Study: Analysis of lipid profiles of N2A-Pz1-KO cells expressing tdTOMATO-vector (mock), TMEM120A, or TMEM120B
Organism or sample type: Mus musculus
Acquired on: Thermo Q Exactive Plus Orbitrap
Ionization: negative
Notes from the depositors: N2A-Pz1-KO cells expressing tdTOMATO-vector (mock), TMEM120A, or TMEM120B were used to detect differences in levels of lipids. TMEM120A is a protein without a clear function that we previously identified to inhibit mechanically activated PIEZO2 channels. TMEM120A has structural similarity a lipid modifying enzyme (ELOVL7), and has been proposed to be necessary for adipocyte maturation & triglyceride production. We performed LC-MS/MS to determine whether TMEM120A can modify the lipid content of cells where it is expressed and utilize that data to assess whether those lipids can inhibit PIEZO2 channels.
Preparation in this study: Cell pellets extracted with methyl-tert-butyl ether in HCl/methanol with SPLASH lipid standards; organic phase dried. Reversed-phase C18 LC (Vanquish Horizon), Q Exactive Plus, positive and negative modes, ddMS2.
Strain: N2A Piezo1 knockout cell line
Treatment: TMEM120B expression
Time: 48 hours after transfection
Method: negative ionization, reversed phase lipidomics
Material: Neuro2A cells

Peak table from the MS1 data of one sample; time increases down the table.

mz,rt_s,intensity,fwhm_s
503.395,709,4.8e4,11
876.525,709,1.9e5,11
330.269,709,6.2e4,14
433.045,709,6.0e4,25
375.273,710,2.4e5,11
791.489,710,1.1e5,15
213.186,710,7.2e4,29
469.353,710,6.5e4,17
609.902,710,4.7e4,24
333.262,710,4.6e4,9
299.006,710,7.4e4,27
515.257,710,4.9e4,12
927.539,710,4.7e4,15
458.327,710,4.5e4,11
374.277,711,1.3e5,12
291.007,711,1.2e5,26
465.431,711,7.0e4,14
958.529,711,6.4e4,11
806.492,711,4.9e4,16
583.245,711,7.5e4,19
204.942,712,4.8e4,10
693.472,712,5.9e4,12
217.003,713,3.3e5,5
201.025,713,1.5e5,45
787.928,713,4.7e4,9
369.301,714,1.4e5,14
805.489,714,8.4e4,13
481.255,714,6.3e4,16
805.011,714,5.3e4,4
691.457,715,5.3e4,11
591.403,716,9.7e4,12
392.242,716,7.4e4,8
292.025,716,5.3e4,15
471.270,716,1.8e5,10
403.252,716,1.7e5,11
553.273,716,7.2e4,12
866.509,716,7.0e4,12
451.283,716,7.0e4,8
343.241,716,6.7e4,9
412.292,717,3.3e5,12
638.440,717,2.4e5,13
371.277,717,7.4e4,10
497.400,717,5.1e4,8
411.296,717,4.8e4,8
369.282,717,2.5e5,13
902.540,717,1.2e5,12
232.975,718,8.4e4,28
865.506,718,1.0e5,13
368.285,718,7.6e4,10
717.472,718,7.3e4,12
365.223,718,4.7e4,12
708.483,719,1.5e5,13
206.007,719,1.1e5,19
224.023,719,7.3e4,32
370.285,719,7.0e4,11
746.460,720,6.1e4,12
476.367,720,4.9e4,10
664.456,720,3.3e5,13
377.267,720,1.7e5,10
401.289,720,1.1e5,11
721.494,720,6.9e4,13
521.361,720,5.9e4,13
536.372,721,1.4e5,11
306.026,721,7.5e4,20
217.003,721,3.0e5,15
357.280,721,2.2e5,10
475.364,721,1.9e5,10
835.264,721,1.6e5,21
709.487,721,6.8e4,12
850.585,721,4.8e4,15
387.026,722,3.2e5,25
227.165,722,1.6e5,11
450.324,722,1.0e5,10
470.756,722,4.6e4,15
403.343,722,2.3e5,11
665.459,722,1.4e5,13
373.010,722,7.7e4,24
423.305,722,6.0e4,10
379.298,722,5.6e4,11
469.029,723,1.2e5,23
449.042,724,9.7e4,21
801.492,724,7.5e4,12
876.600,724,5.2e4,15
808.573,724,4.9e4,12
367.038,725,1.6e5,26
796.573,725,7.8e4,7
388.029,725,4.9e4,22
834.588,725,2.0e5,13
226.058,725,2.0e5,27
551.032,725,5.0e4,22
285.035,726,2.6e5,26
731.535,726,7.3e4,9
482.756,726,6.4e4,5
478.318,726,6.1e4,8
227.054,727,3.7e5,21
265.048,727,8.1e4,23
867.522,727,5.0e4,9
855.507,727,1.5e5,12
607.421,727,7.1e4,6
822.552,727,6.3e4,9
280.979,727,5.4e4,24
204.036,728,1.5e5,29
780.542,729,3.4e5,12
794.506,729,9.5e4,4
795.505,729,8.7e4,9
644.391,729,8.1e4,8
600.428,729,7.5e4,5
464.015,729,5.8e4,29
391.284,729,5.5e4,3
644.435,729,4.8e4,4
735.502,729,4.8e4,5
633.437,729,2.7e5,7
445.063,729,1.2e5,14
769.505,729,1.1e5,9
743.487,729,8.8e4,8
411.384,729,8.4e4,7
862.547,729,5.4e4,4
509.286,730,2.6e5,6
827.507,730,2.2e5,13
611.276,730,1.4e5,3
673.529,730,1.1e5,3
933.536,730,9.3e4,2
486.897,730,7.8e4,4
387.296,730,2.8e5,7
561.486,730,2.2e5,3
734.499,730,1.6e5,5
428.286,730,9.9e4,2
450.245,731,1.3e5,3
463.244,731,1.0e5,3
565.520,731,2.5e5,6
835.592,731,2.3e5,4
539.414,732,2.5e5,9
382.244,732,1.8e5,5
910.541,732,1.7e5,6
283.395,732,1.4e5,4
482.254,732,2.4e5,4
260.045,732,1.7e5,13
458.296,733,3.7e5,3
570.545,733,3.3e5,8
833.293,733,2.9e5,8
394.271,733,2.7e5,8
896.777,733,2.5e5,8
693.473,733,2.5e5,11
563.391,733,2.2e5,10
498.969,733,2.0e5,4
321.280,733,1.9e5,11
422.262,733,1.4e5,4
793.505,733,3.2e5,17
747.509,733,3.1e5,10
423.226,733,2.7e5,17
326.188,733,1.7e5,6
220.991,733,1.1e5,5
347.288,734,3.6e5,8
330.273,734,2.7e5,5
239.129,734,2.0e5,4
372.304,734,1.7e5,7
264.034,734,1.5e5,5
349.273,734,1.5e5,5
216.038,734,2.7e5,9
430.871,734,2.7e5,10
430.339,734,2.6e5,7
306.045,734,2.5e5,9
795.521,734,2.5e5,5
266.151,734,2.3e5,10
234.026,734,1.9e5,9
479.024,734,1.3e5,20
835.263,734,1.2e5,18
977.778,735,3.7e5,2
322.241,735,3.4e5,9
461.287,735,3.4e5,8
387.329,735,3.2e5,11
821.526,735,2.6e5,10
445.353,735,2.5e5,11
428.286,735,2.1e5,6
512.245,735,2.0e5,6
283.567,735,1.4e5,7
403.304,735,3.6e5,16
334.283,735,3.4e5,12
909.537,735,2.4e5,18
463.244,735,1.9e5,8
734.499,735,1.5e5,9
361.276,736,3.6e5,4
381.248,736,2.9e5,12
1056.541,736,2.7e5,7
219.030,736,2.3e5,11
283.397,736,1.8e5,8
933.537,736,2.8e5,6
477.027,736,2.2e5,7
754.530,736,2.2e5,13
282.961,736,2.0e5,9
798.539,736,2.0e5,7
530.276,736,1.7e5,15
235.022,737,2.1e5,8
383.189,737,1.8e5,11
465.009,737,1.7e5,7
915.602,737,2.9e5,5
471.369,738,1.8e5,9
449.276,738,1.3e5,7
443.066,738,2.4e5,24
346.280,739,2.5e5,7
502.303,739,1.8e5,3
330.273,739,1.7e5,6
431.048,739,1.5e5,5
512.244,739,1.3e5,5
368.242,739,3.8e5,17
341.223,739,3.7e5,16
345.256,740,2.5e5,7
633.437,740,1.5e5,6
441.253,740,1.2e5,5
433.255,740,1.0e5,6
429.050,741,2.2e5,9
561.487,741,1.0e5,3
915.524,741,3.8e5,12
616.537,741,2.4e5,3
910.541,741,1.5e5,6
722.507,741,1.3e5,13
475.030,741,1.1e5,3
387.296,742,3.1e5,11
450.245,742,1.9e5,8
363.251,742,1.4e5,11
355.321,742,1.3e5,11
429.301,742,1.1e5,2
437.275,742,1.1e5,10
347.253,742,8.9e4,6
432.339,742,8.1e4,10
309.107,742,8.1e4,4
224.023,742,6.8e4,13
465.307,742,2.3e5,5
801.492,742,1.3e5,7
479.024,742,1.2e5,20
419.283,742,1.0e5,3
372.301,743,2.2e5,12
369.301,743,2.1e5,10
305.249,743,1.4e5,11
220.991,743,1.2e5,6
698.541,743,8.8e4,4
425.275,743,7.7e4,3
624.461,743,6.0e4,7
359.296,743,1.8e5,11
916.527,743,1.6e5,11
426.877,743,1.1e5,5
406.304,743,9.6e4,5
424.262,743,6.9e4,4
721.504,744,3.3e5,14
370.301,744,2.5e5,8
509.286,744,1.5e5,9
581.363,744,9.5e4,16
1046.802,744,7.4e4,5
608.393,744,6.5e4,7
902.528,744,6.1e4,6
779.542,744,5.5e4,3
939.523,744,2.7e5,7
461.014,744,1.1e5,18
780.542,744,9.6e4,6
534.000,744,9.3e4,13
429.320,744,9.2e4,3
427.054,744,9.2e4,14
270.252,744,8.5e4,17
802.495,744,8.3e4,5
833.042,744,7.5e4,6
431.317,744,7.1e4,8
346.260,744,6.6e4,5
655.587,744,5.4e4,6
434.311,744,5.0e4,4
473.286,745,2.0e5,8
373.293,745,1.8e5,4
769.616,745,1.6e5,6
754.466,745,1.5e5,10
286.271,745,1.1e5,4
940.581,745,9.6e4,14
619.567,745,9.2e4,5
338.239,745,9.1e4,7
360.280,745,8.3e4,5
355.285,745,6.2e4,5
405.268,745,3.3e5,12
759.521,745,3.2e5,12
720.916,745,2.0e5,8
461.333,745,2.0e5,12
285.035,745,1.9e5,22
496.972,745,9.3e4,12
367.038,745,8.2e4,13
303.233,745,8.2e4,5
393.171,745,6.7e4,10
309.453,745,6.7e4,8
372.316,745,6.5e4,10
331.264,745,6.4e4,4
551.337,745,6.0e4,8
457.082,745,5.2e4,3
373.313,746,2.1e5,11
940.529,746,1.7e5,8
387.026,746,1.3e5,21
611.277,746,9.3e4,6
555.289,746,5.9e4,7
429.301,746,5.5e4,3
495.303,747,1.7e5,9
932.283,747,1.5e5,35
827.507,747,1.4e5,7
537.488,747,1.2e5,13
445.063,747,1.2e5,12
793.526,747,1.0e5,10
841.526,747,9.8e4,5
211.134,747,8.1e4,26
505.411,747,7.0e4,7
291.007,747,5.2e4,17
447.315,747,5.1e4,4
830.570,747,1.4e5,11
471.262,747,7.4e4,12
467.303,747,6.3e4,10
265.048,747,6.0e4,9
1021.527,747,4.5e4,6
201.025,748,1.3e5,31
910.568,748,1.2e5,7
413.312,748,8.1e4,10
238.037,748,6.4e4,7
510.988,748,6.1e4,2
793.505,748,5.8e4,10
990.544,748,5.5e4,6
941.497,748,4.6e4,8
934.540,748,1.5e5,9
760.505,748,7.4e4,8
235.022,748,7.0e4,11
788.977,748,6.5e4,4
582.367,748,5.4e4,5
911.528,748,5.2e4,12
280.979,748,5.1e4,4
324.299,748,5.1e4,6
401.344,748,4.9e4,6
483.763,748,4.8e4,4
829.523,749,2.7e5,16
381.337,749,1.4e5,14
780.482,749,1.2e5,13
760.552,749,1.0e5,6
827.557,749,7.0e4,8
804.482,749,6.3e4,10
701.439,749,6.2e4,8
927.542,749,6.0e4,5
936.555,749,5.7e4,20
942.501,749,5.4e4,6
845.521,749,4.8e4,6
894.306,749,4.5e4,9
783.503,749,2.1e5,8
522.322,749,1.8e5,11
1047.542,749,1.8e5,8
769.504,749,1.5e5,11
679.493,749,1.2e5,13
383.316,749,1.1e5,12
1189.788,749,5.0e4,6
217.003,750,2.6e5,35
351.221,750,9.0e4,16
821.520,750,8.0e4,12
775.526,750,6.0e4,3
968.516,750,5.4e4,4
227.054,750,3.5e5,7
760.347,750,7.7e4,11
620.438,751,1.8e5,11
815.555,751,1.5e5,8
830.526,751,1.4e5,16
848.570,751,1.0e5,10
508.481,751,4.9e4,8
759.503,751,3.1e5,16
797.536,751,2.9e5,22
794.528,751,5.0e4,6
331.264,751,4.6e4,9
313.078,752,4.8e4,10
277.145,752,4.7e4,3
753.544,752,3.6e5,12
497.340,752,1.8e5,10
507.478,752,1.1e5,13
316.254,752,8.2e4,8
255.197,752,5.9e4,27
523.325,752,5.3e4,12
580.289,752,4.7e4,3
832.515,753,3.8e5,15
739.541,753,2.8e5,10
361.257,753,1.8e5,28
904.555,753,1.2e5,10
343.266,753,8.7e4,5
935.257,753,6.6e4,15
621.440,753,6.0e4,9
229.969,753,5.7e4,19
386.276,753,4.6e4,11
317.250,753,2.6e5,57
441.320,753,1.3e5,11
733.924,753,1.1e5,4
586.505,753,9.2e4,10
483.262,753,6.2e4,7
286.273,753,5.3e4,5
960.768,754,1.3e5,7
656.425,754,1.2e5,9
257.240,754,1.1e5,13
785.536,754,8.8e4,12
337.302,754,8.1e4,10
750.530,754,7.9e4,13
499.337,754,7.0e4,10
755.550,754,6.8e4,9
712.470,755,1.7e5,10
733.503,755,1.2e5,10
611.409,755,1.1e5,10
397.313,755,8.2e4,11
727.454,755,6.8e4,12
